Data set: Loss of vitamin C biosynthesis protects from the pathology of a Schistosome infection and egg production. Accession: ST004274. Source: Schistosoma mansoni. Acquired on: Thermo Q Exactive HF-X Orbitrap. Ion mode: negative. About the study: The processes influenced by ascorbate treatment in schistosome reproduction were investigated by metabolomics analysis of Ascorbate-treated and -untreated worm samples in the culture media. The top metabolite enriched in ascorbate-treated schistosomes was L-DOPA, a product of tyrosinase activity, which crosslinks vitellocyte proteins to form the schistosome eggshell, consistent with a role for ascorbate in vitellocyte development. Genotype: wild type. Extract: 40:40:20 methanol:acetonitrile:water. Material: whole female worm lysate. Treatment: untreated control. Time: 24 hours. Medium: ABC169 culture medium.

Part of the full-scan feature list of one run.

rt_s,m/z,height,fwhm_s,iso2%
571,255.309,1.5e5,32,-
571,117.056,1.2e5,30,-
571,282.958,1.1e5,28,-
572,275.022,1.2e6,7,-
572,274.025,3.3e5,5,-
572,72.993,2.9e5,11,-
572,308.992,2.6e5,7,-
572,302.065,2.3e5,9,-
572,374.157,2.1e5,21,-
572,154.996,1.8e5,9,-
572,386.969,1.3e5,5,-
572,159.011,1.2e5,10,-
572,161.006,1.1e5,10,-
573,314.965,2.3e6,22,7
573,235.992,1.1e6,20,-
573,133.018,2.7e5,9,-
573,315.965,2.2e5,23,-
573,133.023,2.1e5,5,-
573,133.006,1.9e5,9,-
573,270.003,1.2e5,100,-
573,157.006,1.2e5,67,-
574,101.024,1.6e6,17,-
574,132.985,9.1e5,7,-
574,133.042,8.6e5,5,-
574,133.017,6.5e5,7,-
574,71.014,4.7e5,14,-
574,133.024,1.9e5,11,-
574,198.954,1.7e5,22,-
575,313.969,5.7e5,23,-
575,237.988,2.6e5,13,-
575,137.987,1.1e5,49,-
575,167.002,1.1e5,20,-
576,135.971,1.9e6,55,-
576,311.001,4.0e5,7,-
576,194.997,1.7e5,8,-
576,355.088,1.3e5,16,-
576,170.833,1.2e5,10,-
576,173.957,1.1e5,20,-
577,535.037,6.9e5,13,-
577,210.008,2.4e5,7,-
577,384.033,1.2e5,13,-
579,362.051,1.9e6,10,-
579,165.023,4.1e5,36,-
579,114.936,2.1e5,60,-
580,255.156,1.5e5,17,-
580,341.026,1.3e5,13,-
580,199.001,1.3e5,11,-
580,112.937,1.2e5,9,-
580,582.251,1.1e5,16,-
581,565.047,2.9e6,11,5
581,237.091,1.0e6,5,-
581,536.112,8.2e5,10,-
581,79.957,2.4e5,5,-
581,337.000,2.3e5,10,-
581,587.029,2.2e5,13,-
581,480.982,1.3e5,14,-
581,215.033,1.3e5,7,-
582,101.061,2.1e6,21,-
582,372.141,3.1e5,13,-
582,210.932,1.3e5,13,-
582,603.003,1.1e5,14,-
582,280.983,1.1e5,16,-
583,208.935,3.1e5,14,-
583,255.226,1.5e5,9,-
583,336.899,1.0e5,16,-
584,346.126,2.4e5,9,-
584,139.007,1.7e5,41,-
584,252.924,1.4e5,15,-
587,325.184,2.1e5,47,-
587,389.132,1.6e5,13,-
587,234.914,1.4e5,21,-
587,258.921,1.3e5,36,-
588,165.015,3.6e5,14,-
588,259.013,2.0e5,8,-
588,348.105,1.6e5,11,-
589,152.986,5.4e5,8,-
589,165.059,5.4e5,23,-
589,182.997,4.7e5,18,-
589,275.089,1.9e5,9,-
589,170.997,1.6e5,48,-
590,245.996,1.6e6,8,-
590,101.024,1.4e6,16,-
590,565.926,1.8e5,29,-
590,339.200,1.3e5,9,-
590,297.153,1.1e5,41,-
591,318.094,2.3e5,15,-
591,346.056,1.8e5,30,-
591,200.986,1.0e5,11,-
592,549.940,2.4e5,17,-
593,137.940,3.0e5,32,-
593,294.987,1.3e5,14,-
595,625.186,2.6e5,11,-
595,647.917,1.2e5,22,-
595,301.977,1.1e5,9,-
595,604.960,1.0e5,15,-
595,312.464,1.0e5,14,-
596,375.116,6.3e5,19,-
596,524.961,3.3e5,11,-
596,261.073,3.2e5,19,-
596,243.062,2.2e5,22,-
596,240.970,1.7e5,22,-
596,121.039,1.1e5,10,-
596,252.992,1.1e5,11,-
597,217.003,1.8e6,15,-
597,174.992,8.1e5,16,-
597,505.775,3.0e5,11,-
597,528.458,2.7e5,9,-
597,90.971,2.1e5,16,-
597,236.992,1.6e5,13,-
597,225.409,1.6e5,10,-
597,119.011,1.5e5,56,-
597,261.008,1.5e5,14,-
597,278.952,1.4e5,13,-
597,282.462,1.1e5,11,-
598,527.958,2.5e6,13,13
598,516.973,2.2e6,10,-
598,264.474,1.1e6,13,-
598,294.484,9.0e5,13,-
598,301.475,7.5e5,9,-
598,291.084,6.3e5,23,-
598,609.961,5.7e5,17,-
598,132.982,4.5e5,15,-
598,506.204,2.6e5,8,-
598,505.781,2.5e5,10,-
598,202.026,2.4e5,15,-
598,535.950,2.1e5,17,-
598,119.037,1.9e5,7,-
598,789.447,1.7e5,6,-
598,781.459,1.6e5,8,-
598,1012.984,1.6e5,8,-
598,546.940,1.6e5,11,-
598,159.015,1.4e5,17,-
598,538.948,1.4e5,5,-
598,545.968,1.3e5,14,-
598,126.498,1.2e5,14,-
598,350.458,1.2e5,14,-
598,158.926,1.2e5,10,-
599,134.047,1.7e6,70,-
599,252.491,1.3e6,11,-
599,311.469,9.1e5,11,-
599,392.903,6.5e5,13,14
599,603.956,6.2e5,13,-
599,625.935,4.6e5,15,-
599,565.955,4.1e5,9,-
599,408.012,2.6e5,11,-
599,549.952,2.4e5,23,-
599,1034.954,2.3e5,8,-
599,547.944,2.1e5,11,-
599,211.001,1.9e5,11,-
599,583.966,1.9e5,10,-
599,525.463,1.4e5,10,-
599,281.464,1.4e5,10,-
599,792.448,1.3e5,9,-
599,800.436,1.3e5,11,-
599,513.974,1.2e5,13,-
599,782.456,1.1e5,10,-
599,538.955,1.0e5,14,-
600,527.970,2.0e6,16,-
600,543.944,8.0e5,18,-
600,308.978,4.2e5,9,-
600,506.198,3.0e5,15,-
600,264.976,1.6e5,11,-
600,260.861,1.6e5,13,-
600,587.939,1.3e5,7,-
600,565.914,1.1e5,22,-
601,338.067,1.9e5,10,-
601,534.068,1.6e5,13,-
603,305.069,3.4e5,14,-
603,304.079,2.8e5,10,-
603,113.036,1.8e5,22,-
604,247.057,1.3e6,10,-
604,229.047,7.5e5,10,-
604,912.831,2.3e5,16,-
604,480.972,1.8e5,10,-
605,78.959,1.9e6,8,-
605,611.145,6.5e5,10,7
605,742.069,1.9e5,15,-
605,205.035,1.9e5,15,-
605,620.020,1.2e5,17,-
605,118.998,1.0e5,10,-
606,119.060,1.3e5,15,-
606,346.126,1.2e5,7,-
606,202.943,1.1e5,33,-
607,121.005,1.3e5,31,-
607,424.977,1.2e5,14,-
608,361.100,3.4e5,10,-
608,345.094,2.4e5,14,-
608,913.834,1.2e5,18,-
610,236.023,8.1e5,10,-
610,210.932,1.8e5,13,-
610,336.898,1.7e5,14,-
611,154.062,2.0e6,10,-
611,208.935,4.8e5,12,-
611,154.947,2.2e5,16,-
611,406.902,1.8e5,14,-
611,307.080,1.3e5,16,-
611,334.089,1.1e5,16,-
612,88.988,1.3e6,5,-
612,165.059,4.5e5,14,-
612,165.016,1.6e5,9,-
612,255.225,1.2e5,40,-
612,386.120,1.1e5,9,-
612,170.833,1.1e5,16,-
612,554.123,1.0e5,12,-
613,588.075,1.4e6,10,6
613,402.011,5.2e5,13,-
613,165.015,3.6e5,9,-
613,119.036,3.5e5,18,-
613,610.057,1.5e5,13,-
614,184.986,2.9e6,7,-
614,101.061,2.0e6,30,-
614,275.089,1.9e6,13,-
614,101.024,1.3e6,21,-
614,165.023,2.6e5,23,-
614,89.025,2.5e5,7,-
614,258.921,1.5e5,18,-
614,328.925,1.3e5,15,-
614,173.957,1.1e5,16,-
615,440.132,2.4e5,12,-
615,283.260,1.3e5,13,-
616,96.960,2.9e6,3,-
616,255.229,2.4e5,18,-
616,348.105,2.2e5,14,-
616,206.968,2.1e5,12,-
616,181.009,1.9e5,16,-
616,243.062,1.3e5,9,-
616,232.925,1.2e5,15,-
616,154.065,1.0e5,6,-
618,166.023,3.0e6,6,-
618,191.020,7.2e5,102,-
618,261.073,6.8e5,8,-
618,194.906,5.4e5,18,-
618,164.980,3.9e5,20,-
618,262.963,3.8e5,10,-
618,362.121,1.5e5,12,-
619,288.950,1.8e6,7,-
619,210.972,1.0e6,8,-
619,287.953,4.2e5,9,-
619,288.959,4.1e5,6,-
619,132.995,3.0e5,9,-
619,165.015,2.6e5,8,-
619,366.927,2.4e5,6,-
619,198.954,2.3e5,9,-
619,209.976,2.2e5,8,-
619,289.949,1.9e5,7,-
619,272.883,1.4e5,17,-
619,226.942,1.3e5,13,-
620,270.925,4.8e5,7,-
620,270.939,4.1e5,8,-
620,200.986,2.1e5,20,-
620,366.937,1.8e5,6,-
620,219.562,1.7e5,13,-
620,287.963,1.1e5,8,-
621,216.909,2.0e6,5,-
621,119.059,1.5e5,10,-
622,282.953,2.7e6,8,5
622,194.920,2.2e5,8,-
622,254.911,1.6e5,8,-
623,168.981,6.1e5,13,-
623,238.891,2.0e5,15,-
623,158.009,1.6e5,14,-
624,96.978,1.9e6,8,-
624,96.957,1.0e6,7,-
624,96.977,8.9e5,5,-
624,255.237,3.1e5,10,-
624,119.011,1.5e5,45,-
626,176.917,1.2e6,11,-
626,175.937,2.7e5,14,-
626,458.803,1.5e5,8,-
626,180.942,1.0e5,10,-
626,262.987,1.0e5,10,-
627,232.883,1.3e6,10,-
627,97.959,1.1e6,10,-
627,195.927,1.1e6,10,-
627,79.957,1.0e6,13,-
627,352.833,5.6e5,10,-
627,472.782,5.2e5,10,-
627,254.894,3.5e5,8,-
627,314.877,2.4e5,8,-
627,198.919,2.1e5,6,-
627,308.048,1.9e5,9,-
627,159.103,1.5e5,14,-
627,178.913,1.4e5,10,-
627,368.807,1.1e5,8,-
628,336.859,8.9e5,10,-
628,112.985,4.0e5,298,-
628,134.916,3.2e5,14,-
628,178.963,3.1e5,15,-
628,488.756,2.7e5,9,-
628,259.839,2.2e5,8,-
628,338.854,1.2e5,11,-
628,330.851,1.2e5,6,-
628,312.894,1.2e5,17,-
628,98.974,1.1e5,7,-
628,111.947,1.1e5,11,-
628,300.491,1.1e5,16,-
628,608.705,1.1e5,8,-
629,456.808,4.1e5,10,-
629,218.905,4.1e5,10,-
629,236.884,3.2e5,8,-
629,225.410,2.4e5,14,-
629,254.865,1.9e5,9,-
629,592.731,1.8e5,9,-
629,255.309,1.4e5,36,-
629,218.886,1.3e5,7,-
629,103.040,1.2e5,16,-
629,234.879,1.1e5,10,-
630,96.962,9.0e5,6,-
630,96.957,5.8e5,13,-
630,474.778,1.2e5,10,-
631,604.070,1.0e6,10,-
631,218.944,4.4e5,6,-
631,196.885,2.9e5,13,-
631,255.158,1.7e5,23,-
631,255.240,1.2e5,26,-
631,176.933,1.2e5,14,-
631,113.061,1.1e5,10,-
631,217.948,1.1e5,6,-
633,135.971,1.4e6,54,-
633,194.930,7.4e5,6,-
633,264.942,2.8e5,5,-
633,165.014,2.2e5,3,-
633,253.914,2.0e5,16,-
633,194.937,1.7e5,11,-
633,276.847,1.6e5,7,-
633,330.892,1.4e5,16,-
633,140.966,1.1e5,8,-
634,138.971,2.6e6,7,-
634,252.915,2.1e6,17,-
634,270.925,7.3e5,5,-
634,200.945,2.5e5,20,-
634,216.919,1.8e5,20,-
634,260.873,1.0e5,6,-
635,101.061,1.9e6,24,-
635,291.083,2.4e5,3,-
635,255.225,1.4e5,13,-
635,288.950,1.4e5,12,-
635,243.062,1.3e5,16,-
635,288.960,1.1e5,5,-
635,137.987,1.0e5,15,-
636,247.057,1.7e6,7,-
636,261.073,1.6e6,6,-
636,229.047,5.6e5,7,-
636,113.035,2.1e5,9,-
636,535.080,1.6e5,8,-
636,322.930,1.1e5,9,-
637,194.906,1.1e6,12,-
637,205.035,3.5e5,8,-
637,165.023,3.4e5,21,-
637,165.015,3.2e5,23,-
637,170.833,3.2e5,10,-
637,165.023,2.7e5,6,-
637,272.883,2.6e5,10,-
637,172.830,2.0e5,9,-
637,139.007,1.7e5,8,-
637,195.906,1.7e5,10,-
637,170.997,1.2e5,15,-
637,268.997,1.1e5,12,-
637,210.972,1.1e5,8,-
638,165.058,5.0e5,5,-
638,168.836,2.3e5,9,-
639,154.062,2.4e6,8,-
639,96.970,1.4e6,116,-
639,208.935,5.9e5,12,-
639,232.979,1.9e5,14,-
639,336.898,1.4e5,16,-
639,178.973,1.2e5,20,-
641,172.958,1.1e6,20,-
641,132.868,1.8e5,17,-
641,173.957,1.1e5,18,-
642,154.947,3.1e5,17,-
642,210.932,2.2e5,13,-
642,119.011,1.6e5,13,-
642,358.089,1.2e5,10,-
642,121.005,1.1e5,16,-
643,101.061,1.9e6,8,-
643,216.981,8.2e5,14,8
643,232.925,1.5e5,14,-
643,198.954,1.1e5,55,-
644,485.981,1.2e5,10,-
644,174.947,1.1e5,28,-
645,275.017,2.6e6,12,-
645,154.062,2.1e6,10,-
645,166.975,1.0e6,14,-
645,165.058,3.2e5,10,-
645,296.999,3.0e5,10,-
645,244.952,2.6e5,14,-
645,479.973,1.6e5,12,-
645,252.147,1.1e5,38,-
645,226.942,1.1e5,7,-
645,134.865,1.0e5,21,-
646,78.959,1.1e6,23,-
646,463.999,4.0e5,12,-
646,98.967,1.3e5,149,-
646,325.520,1.3e5,7,-
646,312.973,1.2e5,13,-
649,258.921,1.6e5,24,-
650,255.158,1.4e5,17,-
650,71.014,1.1e5,10,-
651,191.013,4.0e5,9,-
